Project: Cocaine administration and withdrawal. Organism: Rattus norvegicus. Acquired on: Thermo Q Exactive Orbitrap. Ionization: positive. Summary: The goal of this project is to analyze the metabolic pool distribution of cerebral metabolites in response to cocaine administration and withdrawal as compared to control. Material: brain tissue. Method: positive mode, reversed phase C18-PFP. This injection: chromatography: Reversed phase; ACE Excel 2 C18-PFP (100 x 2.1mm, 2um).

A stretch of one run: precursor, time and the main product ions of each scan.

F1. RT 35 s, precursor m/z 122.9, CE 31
123.1: 11; 114.8: 5; 113.7: 3; 111.2: 5; 108.4: 4
106.2: 6; 105.0: 19; 104.1: 13; 103.2: 8; 102.2: 6
96.1: 5; 95.1: 33; 94.0: 4; 81.1: 100; 79.0: 32
67.3: 19; 57.2: 11

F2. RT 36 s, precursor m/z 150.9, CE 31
134.1: 9; 133.0: 100; 132.0: 73; 131.4: 11; 127.2: 32
124.2: 5; 123.1: 55; 122.2: 11; 118.1: 6; 109.2: 32
108.4: 6; 107.2: 62; 106.1: 8; 105.1: 6; 104.2: 5
93.1: 6; 91.2: 4; 89.2: 4

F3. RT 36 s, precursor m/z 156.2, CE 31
111.1: 4; 110.1: 100; 95.1: 2

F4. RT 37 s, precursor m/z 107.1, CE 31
107.1: 14; 89.1: 100; 88.2: 31

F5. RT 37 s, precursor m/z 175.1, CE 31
158.2: 100; 157.2: 85; 140.2: 3; 130.1: 42; 116.1: 58
115.2: 3; 114.1: 4; 112.1: 3; 70.2: 8; 60.1: 56

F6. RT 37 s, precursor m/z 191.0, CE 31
123.0: 100

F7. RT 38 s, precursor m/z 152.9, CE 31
144.2: 49; 136.3: 28; 135.2: 48; 134.0: 87; 125.3: 100
124.2: 32; 109.1: 29; 107.2: 48; 85.0: 82

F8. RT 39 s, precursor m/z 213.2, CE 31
196.0: 100; 195.1: 18

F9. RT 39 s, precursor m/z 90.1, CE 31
72.0: 100

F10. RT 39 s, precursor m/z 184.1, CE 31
166.0: 4; 125.1: 25; 87.2: 5; 86.1: 100; 60.1: 12

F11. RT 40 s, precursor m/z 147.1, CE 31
130.1: 100

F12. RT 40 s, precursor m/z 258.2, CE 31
104.1: 100

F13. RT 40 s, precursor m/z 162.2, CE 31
162.2: 2; 104.2: 4; 103.1: 100; 102.2: 33; 85.1: 7
61.2: 5; 60.1: 91

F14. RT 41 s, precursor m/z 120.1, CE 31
102.1: 100; 74.1: 94

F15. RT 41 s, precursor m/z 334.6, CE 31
261.0: 100; 243.1: 6; 173.1: 19; 163.0: 4; 155.0: 3
99.1: 6

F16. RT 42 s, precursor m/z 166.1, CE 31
149.0: 72; 147.9: 6; 131.1: 6; 120.1: 2; 102.1: 5
75.1: 100; 74.1: 35; 56.2: 7

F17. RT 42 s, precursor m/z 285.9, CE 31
268.0: 100

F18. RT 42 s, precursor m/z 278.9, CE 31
261.0: 100; 243.0: 10; 225.1: 3; 221.3: 7; 205.0: 3

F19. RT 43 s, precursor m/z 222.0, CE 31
204.1: 100

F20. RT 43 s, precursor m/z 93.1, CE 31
75.2: 100; 57.2: 8

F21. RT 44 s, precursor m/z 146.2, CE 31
130.1: 2; 128.1: 2; 127.1: 11; 87.1: 77; 86.3: 2
85.1: 14; 60.1: 100

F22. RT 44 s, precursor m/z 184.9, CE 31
93.0: 100; 86.1: 3; 75.1: 5

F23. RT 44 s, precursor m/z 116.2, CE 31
70.1: 100

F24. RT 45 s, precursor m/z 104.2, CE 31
86.1: 100; 58.2: 11

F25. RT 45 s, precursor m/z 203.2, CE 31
186.1: 2; 185.2: 4; 172.1: 13; 159.1: 8; 158.1: 100
133.2: 7; 117.2: 4; 116.1: 51; 115.3: 7; 88.1: 40
70.1: 5

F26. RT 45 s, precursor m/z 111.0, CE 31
111.0: 42; 93.3: 16; 83.1: 36; 81.2: 55; 69.2: 100
67.3: 40; 55.2: 18

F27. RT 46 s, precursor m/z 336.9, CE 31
319.2: 2; 222.0: 41; 204.1: 5; 116.1: 100

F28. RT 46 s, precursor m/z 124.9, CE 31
124.8: 8; 109.1: 39; 108.2: 32; 107.1: 33; 106.1: 47
97.3: 100; 96.1: 42; 95.0: 22; 84.2: 21; 83.2: 48
82.2: 31; 81.2: 64; 69.1: 11; 68.1: 11; 62.1: 15
57.2: 9; 55.2: 20; 53.2: 8

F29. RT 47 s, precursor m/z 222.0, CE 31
204.0: 100

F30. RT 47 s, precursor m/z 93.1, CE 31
75.2: 100; 57.1: 7

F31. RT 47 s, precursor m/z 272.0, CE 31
254.8: 100; 93.1: 6

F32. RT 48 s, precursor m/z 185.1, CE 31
167.1: 10; 157.2: 2; 142.0: 4; 139.2: 3; 125.1: 4
110.1: 5; 93.1: 100; 86.2: 12; 75.2: 4; 57.2: 2

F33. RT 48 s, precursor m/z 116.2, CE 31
70.1: 100

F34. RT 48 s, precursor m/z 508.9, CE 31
416.9: 26; 416.2: 19; 346.9: 6; 346.2: 15; 344.1: 3
325.0: 3; 265.9: 2; 254.8: 100; 213.4: 2

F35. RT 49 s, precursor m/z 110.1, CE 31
101.2: 3; 93.1: 100; 82.1: 4; 81.2: 3; 67.1: 3

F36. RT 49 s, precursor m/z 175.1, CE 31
158.2: 3; 157.1: 24; 129.0: 76; 116.2: 2; 115.2: 3
112.1: 100; 70.2: 3

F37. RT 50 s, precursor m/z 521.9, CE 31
504.7: 9; 504.0: 3; 486.7: 100; 485.8: 15; 342.8: 7
324.9: 67

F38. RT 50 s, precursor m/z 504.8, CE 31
486.6: 100; 474.3: 12; 460.3: 10; 443.7: 45; 438.4: 15
434.2: 25; 415.8: 12; 390.4: 8; 389.6: 7; 387.2: 16
374.0: 7; 358.2: 7; 337.5: 18; 324.8: 49; 282.1: 30
281.1: 9; 276.0: 13; 266.9: 11

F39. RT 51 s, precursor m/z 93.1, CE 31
75.1: 100; 57.1: 9

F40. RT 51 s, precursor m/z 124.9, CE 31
125.2: 4; 108.1: 7; 107.1: 100; 106.0: 25; 97.2: 39
96.0: 10; 94.9: 4; 83.1: 3; 82.2: 4; 81.2: 13
79.1: 3; 69.2: 6; 68.2: 7; 67.5: 3; 57.0: 4

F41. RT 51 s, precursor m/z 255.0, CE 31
123.1: 100

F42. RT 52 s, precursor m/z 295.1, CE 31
277.1: 2; 166.0: 100; 149.1: 3

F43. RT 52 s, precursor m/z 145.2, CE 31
127.1: 57; 103.2: 5; 99.1: 6; 86.2: 7; 85.1: 100

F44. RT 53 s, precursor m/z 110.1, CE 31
110.2: 3; 93.0: 100; 83.1: 2; 82.1: 6; 81.1: 11
68.2: 2; 67.2: 15

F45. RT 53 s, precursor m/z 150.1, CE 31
150.1: 100; 141.8: 3; 134.3: 3; 133.1: 32; 132.0: 56
131.1: 29; 130.2: 5; 123.1: 14; 121.2: 10; 116.4: 2
114.3: 2; 109.1: 4; 107.0: 8; 103.1: 10; 102.2: 4
94.3: 12; 89.1: 2; 72.9: 2

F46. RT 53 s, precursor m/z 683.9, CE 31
666.8: 20; 665.5: 7; 649.0: 29; 648.1: 19; 554.4: 18
538.3: 11; 537.2: 10; 486.9: 44; 486.2: 42; 478.8: 18
448.3: 10; 429.0: 100; 401.3: 27; 341.1: 98; 335.3: 6
333.9: 10; 324.8: 24; 267.1: 6

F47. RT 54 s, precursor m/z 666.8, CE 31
649.1: 24; 647.3: 7; 621.3: 34; 597.3: 58; 589.0: 10
578.5: 9; 576.9: 72; 564.0: 22; 531.9: 16; 521.1: 11
505.3: 13; 462.5: 49; 444.2: 42; 443.4: 15; 425.4: 100
325.1: 11; 289.4: 46

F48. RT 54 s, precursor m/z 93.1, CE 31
75.2: 100; 57.1: 8

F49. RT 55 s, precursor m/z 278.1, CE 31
260.2: 100

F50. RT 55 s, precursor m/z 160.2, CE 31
151.7: 5; 143.1: 2; 142.0: 3; 102.1: 4; 101.0: 100
83.1: 7; 60.1: 70

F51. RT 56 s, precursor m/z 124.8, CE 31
115.2: 8; 108.1: 15; 107.0: 100; 106.0: 17; 97.1: 31
96.3: 13; 95.2: 2; 93.1: 3; 83.2: 7; 82.2: 8
81.2: 17; 79.2: 7; 69.1: 6; 68.1: 15; 57.2: 2

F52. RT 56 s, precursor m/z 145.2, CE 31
127.1: 54; 103.1: 5; 99.2: 5; 86.1: 6; 85.1: 100

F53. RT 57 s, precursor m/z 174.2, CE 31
155.8: 15; 155.2: 2; 114.1: 100; 112.1: 4; 70.1: 5

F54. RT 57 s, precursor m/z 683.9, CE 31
666.4: 10; 649.4: 2; 648.7: 45; 603.5: 2; 522.2: 6
504.1: 4; 486.7: 100; 485.5: 10; 468.4: 3; 428.9: 9
325.5: 2; 324.8: 65

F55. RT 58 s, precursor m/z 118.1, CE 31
72.1: 100

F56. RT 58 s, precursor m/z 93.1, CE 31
75.2: 100; 57.0: 11

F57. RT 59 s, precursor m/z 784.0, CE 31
666.7: 7; 648.8: 15; 648.1: 4; 504.7: 8; 486.7: 93
486.0: 8; 485.4: 4; 450.5: 2; 342.9: 2; 325.0: 100
324.4: 16; 289.0: 9; 271.0: 7

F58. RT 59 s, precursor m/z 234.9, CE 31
217.1: 12; 179.2: 3; 118.1: 100; 72.1: 3

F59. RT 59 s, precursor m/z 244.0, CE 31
112.2: 100

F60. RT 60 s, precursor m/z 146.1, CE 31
146.2: 2; 129.1: 49; 128.1: 100; 127.1: 17; 111.2: 2
105.1: 4; 104.1: 77; 99.2: 4; 88.1: 4; 87.1: 90
86.1: 32; 85.1: 26; 60.2: 12

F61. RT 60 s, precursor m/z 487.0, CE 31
244.0: 100

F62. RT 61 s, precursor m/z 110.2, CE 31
110.1: 9; 95.2: 7; 94.2: 46; 93.2: 85; 84.2: 21
83.2: 100; 82.1: 89; 81.1: 56; 69.1: 9; 68.2: 34
67.2: 85; 62.9: 7; 55.1: 15; 50.3: 6

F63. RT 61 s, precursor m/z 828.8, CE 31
811.1: 100; 810.1: 27; 809.2: 49; 782.0: 16; 667.2: 14
665.4: 17; 649.2: 21; 648.4: 16; 595.0: 29; 585.1: 80
525.4: 20; 484.9: 6; 366.3: 48; 306.7: 33; 271.2: 9

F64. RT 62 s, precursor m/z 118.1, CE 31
72.1: 100

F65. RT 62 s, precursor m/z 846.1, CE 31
828.8: 100; 815.5: 34; 810.7: 82; 786.3: 12; 763.1: 4
666.8: 58; 648.9: 43; 648.1: 10; 557.1: 14; 486.7: 88
485.7: 31; 456.1: 7; 324.9: 17

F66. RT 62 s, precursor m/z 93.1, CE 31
75.1: 100; 57.1: 11

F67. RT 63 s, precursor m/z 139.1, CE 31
139.1: 10; 122.1: 7; 121.1: 100; 95.2: 12

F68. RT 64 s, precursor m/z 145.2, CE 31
127.1: 55; 103.1: 5; 99.1: 5; 86.1: 6; 85.1: 100

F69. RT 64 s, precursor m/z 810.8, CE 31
649.3: 21; 648.7: 100; 645.8: 19; 612.6: 30; 486.9: 83
486.2: 74; 399.2: 23; 325.0: 94; 271.0: 16

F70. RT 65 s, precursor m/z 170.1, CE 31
153.0: 23; 124.1: 100

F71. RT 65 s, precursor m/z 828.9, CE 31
818.8: 22; 810.7: 28; 763.2: 5; 720.5: 18; 666.2: 5
649.0: 26; 625.8: 16; 541.9: 16; 504.4: 20; 486.8: 100
454.0: 7; 450.8: 14; 427.0: 7; 375.2: 6; 374.3: 6
342.6: 8; 325.0: 70; 271.3: 5

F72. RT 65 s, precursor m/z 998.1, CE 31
828.8: 5; 810.7: 10; 666.8: 9; 648.8: 56; 647.9: 5
504.6: 4; 486.8: 100; 486.0: 23; 324.9: 81; 288.9: 4

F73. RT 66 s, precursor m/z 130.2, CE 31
84.1: 100

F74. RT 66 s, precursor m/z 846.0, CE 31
828.4: 75; 826.9: 26; 814.7: 32; 810.7: 100; 809.7: 36
768.5: 55; 767.8: 8; 761.3: 18; 684.0: 7; 666.3: 16
648.6: 12; 503.1: 15; 324.9: 19
